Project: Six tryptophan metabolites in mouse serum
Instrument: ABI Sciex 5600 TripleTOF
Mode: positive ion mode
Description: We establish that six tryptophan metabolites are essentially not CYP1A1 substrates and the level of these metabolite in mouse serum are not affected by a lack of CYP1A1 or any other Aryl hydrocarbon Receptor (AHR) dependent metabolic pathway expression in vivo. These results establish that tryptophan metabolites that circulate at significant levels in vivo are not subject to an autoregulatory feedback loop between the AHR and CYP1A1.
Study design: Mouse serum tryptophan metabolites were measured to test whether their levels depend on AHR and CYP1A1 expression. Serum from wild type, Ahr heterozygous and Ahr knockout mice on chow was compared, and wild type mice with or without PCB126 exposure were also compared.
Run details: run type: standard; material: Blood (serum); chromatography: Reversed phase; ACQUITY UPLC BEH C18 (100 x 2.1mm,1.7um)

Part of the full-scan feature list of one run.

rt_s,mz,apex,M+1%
675,247.8929,1.1e2,-
677,249.1105,1.6e2,-
680,388.2441,1.1e2,-
680,134.0808,8.3e1,-
682,69.0445,8.6e1,-
684,500.2774,1.7e2,-
684,756.5598,1.6e2,-
684,265.1805,1.4e2,-
684,410.2802,1.1e2,-
684,234.0977,1.0e2,-
684,337.1635,9.8e1,-
684,262.8580,9.6e1,-
684,70.9906,8.1e1,-
684,600.4333,7.5e1,-
687,447.2919,3.8e2,-
687,125.9856,3.7e2,-
687,114.9712,3.6e2,-
687,235.1668,2.9e2,-
687,275.8891,2.9e2,-
687,353.2283,2.6e2,-
687,213.1458,2.6e2,-
687,512.3409,2.6e2,-
687,805.5573,2.2e2,-
687,239.1281,2.1e2,-
687,201.0762,2.0e2,-
687,368.2235,2.0e2,-
687,283.1826,1.9e2,-
687,341.1937,1.9e2,-
687,263.1625,1.7e2,-
687,235.0967,1.7e2,-
687,808.5845,1.4e2,-
687,265.1426,1.4e2,-
687,171.0986,1.0e2,-
687,182.9848,8.6e1,-
687,103.9552,7.8e1,-
689,239.0878,1.7e2,-
689,239.1626,1.3e2,-
689,321.1661,8.8e1,-
689,486.2786,8.5e1,-
689,109.1007,5.4e1,-
691,338.2200,9.8e1,-
691,62.0237,9.0e1,-
694,470.3328,1.9e2,-
694,140.9937,1.5e2,-
694,184.8853,1.3e2,-
694,144.9819,9.9e1,-
694,119.0866,7.5e1,-
696,369.1889,6.3e2,-
696,542.3888,4.8e2,-
696,172.9768,3.8e2,-
696,371.2037,3.8e2,-
696,343.1727,3.4e2,-
696,392.2915,3.0e2,-
696,251.1256,2.5e2,-
696,209.9334,2.3e2,-
696,245.0978,2.1e2,-
696,673.2289,2.1e2,-
696,139.9633,1.8e2,-
696,151.1105,1.8e2,-
696,135.9260,1.8e2,-
696,337.2292,1.7e2,-
696,547.3479,1.6e2,-
696,271.1155,1.5e2,-
696,503.2914,1.5e2,-
696,344.1758,1.5e2,-
696,445.2440,1.4e2,-
696,285.2789,1.3e2,-
696,128.9681,1.3e2,-
696,536.1609,1.2e2,-
696,219.8984,1.2e2,-
696,490.3070,1.2e2,-
696,285.1685,1.1e2,-
696,293.1372,9.1e1,-
696,223.9878,8.9e1,-
696,441.2090,8.4e1,-
696,569.3889,6.3e1,-
699,392.2866,5.0e2,-
699,341.1580,4.7e2,-
699,395.2632,3.9e2,-
699,390.2527,3.9e2,-
699,98.9980,2.4e2,-
699,305.1581,2.3e2,-
699,293.1729,2.3e2,-
699,475.2889,2.2e2,-
699,109.9436,2.1e2,-
699,314.1661,2.0e2,-
699,333.2041,1.9e2,-
699,303.1579,1.7e2,-
699,259.1145,1.7e2,-
699,154.9668,1.6e2,-
699,191.1049,1.2e2,-
699,121.9680,1.2e2,-
699,120.9678,7.8e1,-
701,81.9369,2.3e2,-
701,227.1266,1.7e2,-
701,809.5922,1.4e2,-
703,122.9635,7.5e2,-
703,211.1692,3.8e2,-
703,511.3452,1.0e2,-
706,193.1589,2.6e2,-
708,158.1537,8.7e2,-
708,311.1828,2.9e2,-
708,384.1892,1.9e2,-
708,140.9962,1.7e2,-
708,307.1889,1.6e2,-
708,249.1469,1.6e2,-
708,223.1664,1.5e2,-
708,301.0749,9.8e1,-
710,371.1000,5.3e2,-
710,437.2360,4.0e2,-
710,412.2874,2.5e2,-
710,293.8564,2.2e2,-
710,175.1481,2.1e2,-
710,195.1008,2.1e2,-
710,140.9620,2.0e2,-
710,337.1639,1.8e2,-
710,69.0118,1.8e2,-
710,101.0598,1.7e2,-
710,483.3555,1.6e2,-
710,234.0990,1.3e2,-
710,309.1649,1.3e2,-
710,79.9967,1.2e2,-
710,171.0997,1.1e2,-
710,399.1979,9.9e1,-
710,109.1009,9.1e1,-
710,134.0814,7.9e1,-
713,274.1714,7.3e1,-
715,427.2091,5.4e2,-
715,426.3057,1.3e2,-
715,338.2182,8.8e1,-
718,299.1856,2.2e2,-
718,225.1480,2.2e2,-
722,128.9617,4.8e2,-
722,261.1112,4.7e2,-
722,548.2756,4.7e2,-
722,363.2976,4.5e2,-
722,253.1797,4.3e2,-
722,313.9043,3.4e2,-
722,368.2666,2.9e2,-
722,437.2459,2.8e2,-
722,145.9549,2.2e2,-
722,272.1565,1.9e2,-
722,261.1306,1.8e2,-
725,489.3038,4.8e2,-
725,471.2358,4.1e2,-
725,184.9849,3.5e2,-
725,299.1502,3.0e2,-
725,418.2498,2.5e2,-
725,385.2220,2.2e2,-
725,569.3340,1.8e2,-
725,78.9987,1.7e2,-
725,297.1688,1.7e2,-
727,281.0512,7.2e2,-
727,484.3512,3.5e2,-
727,279.0923,2.3e2,-
727,512.3459,2.2e2,-
727,367.2062,1.9e2,-
727,309.1692,1.9e2,-
727,223.9892,1.5e2,-
727,101.9642,1.4e2,-
727,301.1413,1.4e2,-
729,409.2803,4.0e2,-
729,545.3423,3.5e2,-
729,415.2551,3.5e2,-
729,384.3681,3.3e2,-
729,309.2047,2.8e2,-
729,393.2944,2.6e2,-
729,293.1997,2.5e2,-
729,749.5356,2.4e2,-
729,136.1120,2.3e2,-
729,219.1352,2.1e2,-
729,393.2060,2.0e2,-
729,199.1694,1.9e2,-
729,227.1259,1.5e2,-
732,392.2834,3.7e2,-
732,236.9384,3.6e2,-
732,307.1896,3.5e2,-
732,241.8840,3.2e2,-
732,261.1327,2.8e2,-
732,390.2537,2.4e2,-
732,125.9636,2.4e2,-
732,291.1918,2.1e2,-
732,365.1947,1.7e2,-
734,387.2353,3.3e2,-
734,341.1567,3.1e2,-
737,332.2080,1.1e3,-
737,113.0590,6.3e2,-
737,333.2068,4.9e2,-
737,294.2039,3.3e2,-
739,348.2019,1.6e3,-
739,149.0230,1.1e3,-
739,376.2339,4.1e2,-
739,55.0081,2.7e2,-
739,481.2642,2.4e2,-
741,502.2942,7.0e2,-
741,329.1902,4.6e2,-
741,580.3595,4.2e2,-
741,367.1723,2.3e2,-
741,305.1573,2.3e2,-
741,157.0862,2.3e2,-
